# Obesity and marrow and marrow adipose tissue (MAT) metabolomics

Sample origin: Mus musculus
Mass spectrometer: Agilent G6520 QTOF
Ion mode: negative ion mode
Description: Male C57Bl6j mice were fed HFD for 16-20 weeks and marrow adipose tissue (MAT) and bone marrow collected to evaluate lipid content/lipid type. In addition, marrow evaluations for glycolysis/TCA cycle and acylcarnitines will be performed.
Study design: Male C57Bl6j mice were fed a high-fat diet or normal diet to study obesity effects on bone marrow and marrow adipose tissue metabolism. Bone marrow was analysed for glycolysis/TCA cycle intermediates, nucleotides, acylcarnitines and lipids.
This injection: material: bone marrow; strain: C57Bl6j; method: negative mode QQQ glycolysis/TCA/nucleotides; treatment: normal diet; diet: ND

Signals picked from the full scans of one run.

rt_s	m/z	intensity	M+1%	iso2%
21	261.060	1.1e3	-	-
23	279.233	1.1e3	-	-
37	586.350	1.2e3	-	-
38	232.996	1.0e3	-	-
39	621.325	1.8e3	43	47
40	585.348	2.8e3	-	-
42	292.894	1.2e3	-	-
42	279.235	1.2e3	-	-
44	234.925	1.5e3	-	-
64	310.903	1.2e3	-	-
66	232.998	1.1e3	-	-
76	585.346	2.3e3	-	-
76	621.324	1.3e3	55	47
82	134.897	1.0e3	-	-
85	261.059	1.0e3	-	-
86	249.975	1.0e3	-	-
88	168.990	1.7e3	-	-
88	195.812	1.1e3	-	-
89	130.993	1.0e3	-	-
90	536.508	4.7e3	34	-
90	671.272	2.5e3	40	40
90	253.219	2.0e3	23	-
90	570.467	1.8e3	35	-
90	600.515	1.6e3	-	-
90	682.587	1.3e3	-	-
90	588.478	1.2e3	36	-
91	695.316	2.6e3	49	-
91	371.067	1.3e3	-	-
91	165.041	1.0e3	-	-
92	596.528	2.4e3	37	-
92	223.031	1.5e3	-	-
93	415.309	2.1e3	-	-
94	413.292	2.1e3	-	-
94	577.347	1.2e3	-	-
94	391.262	1.1e3	-	-
95	864.577	1.9e3	62	89
96	699.497	1.5e3	57	-
96	671.469	1.5e3	41	-
96	791.555	1.2e3	-	-
96	826.589	1.2e3	64	-
